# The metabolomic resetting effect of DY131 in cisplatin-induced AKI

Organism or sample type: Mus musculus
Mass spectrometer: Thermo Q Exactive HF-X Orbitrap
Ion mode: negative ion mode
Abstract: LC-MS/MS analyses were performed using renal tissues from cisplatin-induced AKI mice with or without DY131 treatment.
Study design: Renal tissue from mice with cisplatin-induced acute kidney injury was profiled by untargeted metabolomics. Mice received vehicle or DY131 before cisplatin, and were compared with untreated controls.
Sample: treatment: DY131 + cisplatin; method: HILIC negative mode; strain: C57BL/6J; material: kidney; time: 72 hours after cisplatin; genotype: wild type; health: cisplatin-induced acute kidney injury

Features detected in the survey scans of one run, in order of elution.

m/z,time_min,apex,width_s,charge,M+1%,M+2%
269.212,8.38,2.1e4,16,-,-,-
159.964,8.38,1.5e4,8,-,-,-
207.050,8.38,9.0e3,8,-,-,-
406.542,8.39,6.4e4,4,-,-,-
295.227,8.39,1.6e4,14,-,-,-
370.968,8.41,1.0e5,5,-,-,-
314.028,8.41,7.2e4,3,-,-,-
320.062,8.41,6.4e4,4,-,-,-
102.055,8.41,3.4e4,10,-,-,-
475.989,8.41,1.8e4,11,-,-,-
282.251,8.41,1.6e4,14,-,-,-
302.146,8.42,3.1e4,4,-,-,-
93.033,8.42,1.5e4,8,-,-,-
199.133,8.42,1.5e4,9,-,-,-
442.052,8.44,3.4e4,4,-,-,-
175.991,8.44,3.0e4,5,-,-,-
547.999,8.46,5.5e4,4,-,-,-
398.013,8.46,4.7e4,4,-,-,-
159.065,8.46,2.7e4,8,-,-,-
505.989,8.46,2.4e4,7,-,-,-
198.982,8.46,2.2e4,9,-,-,-
259.022,8.47,1.5e5,4,-,-,-
273.496,8.47,4.1e4,4,-,-,-
226.995,8.47,3.9e4,10,-,-,-
275.017,8.47,2.3e4,7,-,-,-
312.919,8.50,3.9e4,19,-,-,-
160.039,8.50,1.6e4,20,-,-,-
258.985,8.52,2.1e5,4,-,-,-
353.002,8.52,7.2e4,4,-,-,-
158.910,8.52,2.3e4,8,-,-,-
201.135,8.52,1.7e4,9,-,-,-
377.014,8.53,7.6e4,3,-,-,-
225.149,8.53,1.4e4,5,-,-,-
241.059,8.55,2.8e4,24,-,-,-
268.973,8.55,2.4e4,19,-,-,-
245.086,8.55,2.3e4,7,-,-,-
217.002,8.57,2.6e5,142,-,-,-
476.044,8.57,1.6e5,3,-,-,-
414.846,8.57,1.5e4,14,-,-,-
207.050,8.57,1.3e4,6,-,-,-
173.081,8.58,2.6e4,10,-,-,-
163.024,8.58,1.2e4,7,-,-,-
400.028,8.60,5.3e4,4,-,-,-
563.994,8.60,5.2e4,3,-,-,-
392.072,8.60,4.0e4,4,-,-,-
426.022,8.60,3.4e4,13,-,-,-
414.007,8.61,1.3e5,4,-,-,-
325.991,8.61,5.7e4,5,-,-,-
256.236,8.61,2.9e4,4,-,-,-
134.893,8.61,2.8e4,13,-,-,-
202.025,8.61,1.8e4,24,-,-,-
212.980,8.63,1.6e4,18,-,-,-
214.941,8.63,1.4e4,7,-,-,-
91.029,8.66,2.1e4,10,-,-,-
198.917,8.66,2.1e4,11,-,-,-
295.227,8.66,1.5e4,7,-,-,-
182.996,8.66,1.5e4,12,-,-,-
394.846,8.66,1.4e4,11,-,-,-
348.903,8.69,1.7e4,6,-,-,-
164.034,8.69,1.7e4,17,-,-,-
104.034,8.69,1.4e4,7,-,-,-
432.968,8.69,1.0e4,4,-,-,-
207.050,8.69,1.0e4,6,-,-,-
123.055,8.71,2.4e4,31,-,-,-
264.942,8.71,1.3e4,28,-,-,-
196.894,8.73,1.8e5,29,-,-,-
236.902,8.73,6.7e4,35,-,-,-
429.018,8.73,5.9e4,7,-,-,-
256.236,8.73,3.2e4,17,-,-,-
436.828,8.73,1.7e4,9,-,-,-
330.000,8.73,1.6e4,17,-,-,-
334.880,8.74,4.2e4,27,-,-,-
278.949,8.74,1.6e4,8,-,-,-
134.893,8.76,2.0e4,7,-,-,-
186.964,8.77,9.4e4,36,-,-,-
197.894,8.77,2.3e4,33,-,-,-
292.923,8.77,2.2e4,12,-,-,-
352.849,8.77,1.6e4,8,-,-,-
269.212,8.77,1.3e4,12,-,-,-
254.913,8.79,1.5e5,53,-,-,-
270.938,8.79,5.4e4,30,-,-,-
176.034,8.79,3.5e4,16,-,-,-
171.910,8.79,1.3e4,9,-,-,-
228.920,8.80,1.5e5,36,-,-,-
276.895,8.80,2.0e4,39,-,-,-
269.943,8.80,1.8e4,15,-,-,-
296.869,8.80,1.7e4,31,-,-,-
108.044,8.80,1.5e4,8,-,-,-
430.002,8.82,1.0e5,4,-,-,-
131.081,8.84,1.3e5,6,-,-,-
287.953,8.84,6.7e4,69,-,-,-
330.996,8.84,5.5e4,23,-,-,-
366.926,8.84,5.0e4,17,-,-,-
102.018,8.84,4.1e4,58,-,-,-
198.953,8.84,3.0e4,9,-,-,-
312.856,8.84,2.7e4,13,-,-,-
271.081,8.84,2.1e4,4,-,-,-
209.975,8.84,2.1e4,29,-,-,-
172.097,8.84,1.8e4,16,-,-,-
164.071,8.84,1.6e4,13,-,-,-
356.861,8.84,1.5e4,45,-,-,-
336.887,8.85,3.2e4,51,-,-,-
159.065,8.85,3.1e4,94,-,-,-
289.949,8.87,3.6e4,59,-,-,-
218.006,8.87,2.4e4,89,-,-,-
314.880,8.88,5.2e4,41,-,-,-
233.154,8.88,2.5e4,93,-,-,-
288.949,8.90,2.6e5,81,-,-,-
210.972,8.90,5.8e4,30,-,-,-
290.946,8.90,2.9e4,37,-,-,-
348.902,8.90,1.5e4,5,-,-,-
365.930,8.91,1.2e4,12,-,-,-
308.855,8.93,1.4e4,32,-,-,-
169.061,8.93,1.3e4,8,-,-,-
298.156,8.93,1.0e4,8,-,-,-
164.034,8.95,2.0e4,13,-,-,-
153.029,8.95,1.6e4,17,-,-,-
306.171,8.95,1.0e4,9,-,-,-
181.946,8.96,1.3e4,9,-,-,-
160.061,8.98,1.3e4,7,-,-,-
330.000,9.01,1.6e4,17,-,-,-
98.955,9.02,4.6e4,6,-,-,-
365.930,9.02,1.2e4,11,-,-,-
164.071,9.04,1.4e4,7,-,-,-
225.149,9.06,1.4e4,6,-,-,-
426.022,9.07,1.1e4,8,-,-,-
175.946,9.09,3.1e4,27,-,-,-
207.011,9.09,1.6e4,10,-,-,-
367.927,9.09,1.3e4,7,-,-,-
298.932,9.09,9.2e3,8,-,-,-
199.133,9.10,1.5e4,8,-,-,-
202.025,9.12,2.2e4,25,-,-,-
197.894,9.12,2.0e4,15,-,-,-
296.869,9.12,1.6e4,16,-,-,-
249.153,9.13,1.4e4,12,-,-,-
169.086,9.15,1.6e4,8,-,-,-
90.026,9.17,8.8e4,231,-,-,-
98.955,9.17,5.0e4,17,-,-,-
190.017,9.17,2.6e4,73,-,-,-
240.870,9.17,1.9e4,23,-,-,-
172.097,9.18,1.5e4,8,-,-,-
112.998,9.20,8.1e4,167,-,-,-
123.055,9.20,2.3e4,9,-,-,-
134.893,9.20,2.2e4,9,-,-,-
270.925,9.21,3.3e4,56,-,-,-
310.855,9.21,2.8e4,57,-,-,-
225.149,9.21,2.0e4,27,-,-,-
248.983,9.21,1.9e4,33,-,-,-
170.081,9.21,1.1e4,5,-,-,-
274.872,9.23,4.9e4,29,-,-,-
238.869,9.23,1.1e4,8,-,-,-
372.970,9.24,2.4e4,52,-,-,-
199.133,9.24,1.3e4,8,-,-,-
182.996,9.26,1.6e4,20,-,-,-
390.868,9.26,1.3e4,13,-,-,-
253.923,9.28,2.5e4,55,-,-,-
396.854,9.28,1.4e4,19,-,-,-
249.153,9.29,1.7e4,7,-,-,-
164.070,9.29,1.6e4,6,-,-,-
153.029,9.29,1.6e4,11,-,-,-
169.086,9.29,1.5e4,13,-,-,-
131.034,9.34,9.7e4,78,-,-,-
294.993,9.34,3.1e4,51,-,-,-
294.880,9.34,1.7e4,29,-,-,-
172.097,9.36,2.2e4,6,-,-,-
163.024,9.36,2.1e4,71,-,-,-
76.969,9.36,1.6e4,14,-,-,-
104.034,9.37,1.7e4,44,-,-,-
160.061,9.37,1.1e4,7,-,-,-
309.856,9.39,2.4e4,66,-,-,-
269.212,9.39,1.3e4,8,-,-,-
305.000,9.40,2.0e4,51,-,-,-
308.855,9.40,2.0e4,30,-,-,-
149.008,9.40,1.5e4,10,-,-,-
408.974,9.40,1.3e4,10,-,-,-
312.890,9.44,6.0e4,63,-,-,-
246.950,9.44,4.2e4,48,-,-,-
236.105,9.44,1.8e4,10,-,-,-
181.050,9.44,1.5e4,8,-,-,-
143.070,9.45,6.0e4,203,-,-,-
91.029,9.45,2.4e4,71,-,-,-
311.856,9.45,1.8e4,44,-,-,-
258.949,9.47,2.6e4,47,-,-,-
160.910,9.47,2.5e4,17,-,-,-
306.857,9.47,2.5e4,56,-,-,-
199.133,9.47,1.6e4,9,-,-,-
168.980,9.48,1.5e4,39,-,-,-
253.217,9.50,1.5e4,11,-,-,-
180.066,9.50,1.1e4,7,-,-,-
99.007,9.52,4.9e4,46,-,-,-
171.910,9.52,1.1e4,10,-,-,-
112.039,9.53,7.9e4,25,-,-,-
160.060,9.55,1.5e4,8,-,-,-
186.113,9.56,1.5e4,10,-,-,-
176.034,9.58,3.4e4,41,-,-,-
274.989,9.58,2.7e4,42,-,-,-
153.029,9.58,1.7e4,21,-,-,-
390.868,9.58,1.2e4,13,-,-,-
276.895,9.60,1.6e4,27,-,-,-
310.174,9.60,1.4e4,7,-,-,-
328.184,9.60,1.3e4,13,-,-,-
240.870,9.60,1.2e4,5,-,-,-
172.097,9.61,1.9e4,9,-,-,-
306.171,9.61,1.6e4,20,-,-,-
308.855,9.63,1.5e4,13,-,-,-
106.040,9.64,1.1e4,12,-,-,-
137.023,9.66,4.2e4,34,-,-,-
290.946,9.66,2.0e4,7,-,-,-
160.039,9.68,1.3e4,10,-,-,-
232.979,9.69,4.8e4,16,-,-,-
173.081,9.69,3.7e4,34,-,-,-
177.039,9.69,3.3e4,83,-,-,-
203.022,9.69,2.3e4,72,-,-,-
145.049,9.71,3.4e4,58,-,-,-
126.902,9.71,2.2e4,67,-,-,-
76.969,9.71,1.2e4,9,-,-,-
207.011,9.72,2.6e4,61,-,-,-
186.113,9.72,1.6e4,6,-,-,-
212.092,9.72,8.8e3,11,-,-,-
84.950,9.74,4.7e4,29,-,-,-
102.018,9.74,3.2e4,37,-,-,-
192.022,9.76,7.6e4,55,-,-,-
183.102,9.76,1.6e4,25,-,-,-
137.939,9.77,6.6e4,11,-,-,-
140.011,9.77,2.3e4,13,-,-,-
149.008,9.77,1.7e4,18,-,-,-
134.893,9.80,2.4e4,17,-,-,-
199.133,9.80,1.5e4,19,-,-,-
310.174,9.80,1.4e4,9,-,-,-
299.006,9.80,1.3e4,12,-,-,-
269.212,9.80,1.2e4,10,-,-,-
390.833,9.80,1.0e4,7,-,-,-
124.039,9.82,1.4e5,155,-,-,-
115.039,9.84,1.3e5,163,-,-,-
164.034,9.84,2.1e4,70,-,-,-
308.187,9.84,1.4e4,14,-,-,-
135.044,9.85,4.8e4,157,-,-,-
225.149,9.87,1.8e4,9,-,-,-
262.953,9.88,1.2e5,55,-,-,-
340.930,9.88,3.9e4,38,-,-,-
100.003,9.88,3.9e4,60,-,-,-
247.989,9.88,2.8e4,43,-,-,-
160.039,9.88,1.6e4,20,-,-,-
82.953,9.90,1.3e5,89,-,-,-
128.900,9.90,3.0e4,63,-,-,-
273.883,9.90,2.1e4,42,-,-,-
167.982,9.90,2.1e4,73,-,-,-
169.086,9.90,1.8e4,15,-,-,-
263.952,9.90,1.7e4,13,-,-,-
212.092,9.90,1.2e4,38,-,-,-
116.927,9.92,2.6e5,62,-,-,-
195.905,9.92,1.2e5,63,-,-,-
114.018,9.92,5.9e4,133,-,-,-
192.910,9.92,4.1e4,58,-,-,-
117.927,9.92,3.8e4,63,-,-,-
170.081,9.92,1.6e4,51,-,-,-
253.217,9.92,1.1e4,10,-,-,-
272.883,9.93,8.7e4,44,-,-,-
227.004,9.93,4.4e4,62,-,-,-
326.187,9.93,2.8e4,39,-,-,-
294.880,9.93,2.5e4,24,-,-,-
86.024,9.93,2.0e4,8,-,-,-
330.901,9.95,4.7e4,48,-,-,-
80.916,9.95,3.6e4,79,-,-,-
252.924,9.96,2.3e5,63,-,-,-
114.935,9.96,1.8e5,52,-,-,-
234.913,9.96,1.6e5,63,-,-,-
166.983,9.96,1.6e5,77,-,-,-
94.029,9.96,6.7e4,135,-,-,-
109.039,9.96,5.5e4,138,-,-,-
236.952,9.96,5.0e4,60,-,-,-
348.912,9.96,2.2e4,62,-,-,-
186.113,9.96,1.4e4,8,-,-,-
137.939,9.98,1.3e5,12,-,-,-
297.152,9.98,1.1e5,64,-,-,-
198.982,9.98,5.7e4,70,-,-,-
312.171,9.98,4.1e4,41,-,-,-
239.016,9.98,2.4e4,8,-,-,-
304.928,9.98,2.0e4,7,-,-,-
276.931,9.98,1.7e4,64,-,-,-
225.168,10.00,2.5e4,26,-,-,-
244.960,10.00,2.1e4,36,-,-,-
292.892,10.01,3.5e4,23,-,-,-
138.979,10.01,2.0e4,19,-,-,-
308.187,10.01,1.6e4,13,-,-,-
360.935,10.01,1.3e4,24,-,-,-
237.091,10.03,4.0e4,45,-,-,-
339.199,10.03,2.6e4,60,-,-,-
153.029,10.03,1.6e4,60,-,-,-
104.034,10.03,1.5e4,52,-,-,-
173.956,10.05,7.2e4,33,-,-,-
300.967,10.05,3.7e4,29,-,-,-
310.902,10.05,2.6e4,32,-,-,-
209.045,10.05,1.9e4,30,-,-,-
197.993,10.05,1.8e4,32,-,-,-
233.923,10.05,1.5e4,28,-,-,-
180.041,10.05,1.3e4,9,-,-,-
186.076,10.05,1.3e4,22,-,-,-
232.924,10.06,1.0e5,28,-,-,-
336.898,10.06,6.8e4,37,-,-,-
256.960,10.06,4.6e4,30,-,-,-
298.156,10.06,2.2e4,30,-,-,-
335.902,10.06,2.2e4,27,-,-,-
186.932,10.06,1.7e4,8,-,-,-
209.933,10.08,3.5e4,28,-,-,-
310.174,10.08,1.8e4,22,-,-,-
334.938,10.08,1.4e4,20,-,-,-
328.184,10.09,1.7e4,16,-,-,-
306.171,10.09,1.4e4,27,-,-,-
196.994,10.11,1.6e5,43,-,-,-
250.981,10.11,3.5e4,36,-,-,-
163.024,10.11,1.4e4,4,-,-,-
286.912,10.13,3.1e4,29,-,-,-
210.931,10.14,1.4e5,31,-,-,-
222.967,10.14,1.2e4,9,-,-,-
85.028,10.16,5.2e4,28,-,-,-
278.000,10.17,1.8e4,61,-,-,-
200.911,10.19,1.1e4,20,-,-,-
358.909,10.19,8.6e3,9,-,-,-
221.030,10.21,3.3e4,19,-,-,-
235.953,10.22,1.0e5,56,-,-,-
278.176,10.22,1.1e4,14,-,-,-
192.065,10.22,1.0e4,12,-,-,-
299.971,10.22,8.8e3,4,-,-,-
338.896,10.26,9.3e3,14,-,-,-
95.951,10.27,7.4e4,27,-,-,-
313.931,10.27,2.4e4,27,-,-,-
200.022,10.27,1.3e4,14,-,-,-
314.929,10.27,1.3e4,13,-,-,-
273.883,10.27,1.2e4,16,-,-,-
237.950,10.27,8.7e3,27,-,-,-
112.954,10.29,6.7e4,10,-,-,-
181.008,10.29,1.5e4,20,-,-,-
252.884,10.29,1.2e4,5,-,-,-
254.960,10.31,1.7e4,22,-,-,-
93.033,10.32,1.5e4,7,-,-,-
163.024,10.32,1.4e4,9,-,-,-
295.227,10.32,7.7e3,9,-,-,-
418.901,10.34,1.1e4,32,-,-,-
246.981,10.37,1.0e4,19,-,-,-
198.990,10.39,9.4e3,7,-,-,-
186.112,10.41,1.1e4,17,-,-,-
123.055,10.42,2.9e4,56,-,-,-
268.130,10.42,1.1e4,16,-,-,-
252.884,10.46,9.2e3,8,-,-,-
125.023,10.47,1.7e4,12,-,-,-
253.217,10.49,1.9e4,38,-,-,-
282.252,10.49,1.6e4,42,-,-,-
269.212,10.51,1.2e4,18,-,-,-
186.076,10.51,1.1e4,10,-,-,-
308.187,10.51,1.1e4,18,-,-,-
192.066,10.52,1.1e4,29,-,-,-
253.092,10.54,9.6e3,16,-,-,-
339.928,10.56,7.6e3,7,-,-,-
280.236,10.57,1.3e4,19,-,-,-
126.903,10.57,1.2e4,10,-,-,-
328.184,10.59,7.1e3,8,-,-,-
254.140,10.61,6.6e3,10,-,-,-
163.017,10.62,1.7e4,8,-,-,-
241.217,10.64,1.6e4,38,-,-,-
244.960,10.64,6.2e3,7,-,-,-
347.037,10.66,6.3e3,7,-,-,-
183.004,10.67,1.3e4,37,-,-,-
208.013,10.67,8.0e3,9,-,-,-
119.975,10.71,6.8e4,19,-,-,-
82.029,10.71,8.5e3,7,-,-,-
160.039,10.72,1.5e4,45,-,-,-
164.071,10.74,1.4e4,13,-,-,-
186.076,10.74,8.5e3,10,-,-,-
91.029,10.76,2.7e4,55,-,-,-
207.050,10.76,9.7e3,11,-,-,-
182.081,10.76,8.0e3,11,-,-,-
149.060,10.77,9.5e3,17,-,-,-
138.018,10.79,1.4e5,48,-,-,-
102.018,10.79,1.7e4,7,-,-,-
328.185,10.82,9.2e3,7,-,-,-
207.158,10.82,9.1e3,4,-,-,-
140.034,10.84,2.3e4,44,-,-,-
169.833,10.86,7.4e3,9,-,-,-
343.898,10.87,9.5e3,27,-,-,-
169.061,10.89,1.7e4,35,-,-,-
99.019,10.92,4.7e4,55,-,-,-
170.081,10.92,1.3e4,10,-,-,-
205.159,10.92,7.9e3,28,-,-,-
208.983,10.94,2.6e4,9,-,-,-
173.081,10.94,2.0e4,46,-,-,-
203.988,10.94,1.0e4,33,-,-,-
184.937,10.95,3.9e4,27,-,-,-
114.055,10.97,3.6e4,9,-,-,-
158.911,10.97,2.5e4,73,-,-,-
282.251,10.97,1.6e4,10,-,-,-
223.028,10.97,1.6e4,12,-,-,-
248.973,10.99,5.9e4,49,-,-,-
357.937,10.99,3.0e4,24,-,-,-
132.867,10.99,1.5e4,20,-,-,-
181.009,11.02,2.4e4,8,-,-,-
101.980,11.03,4.1e4,25,-,-,-
201.019,11.03,1.5e4,7,-,-,-
92.024,11.05,2.5e4,36,-,-,-
258.920,11.07,2.5e4,24,-,-,-
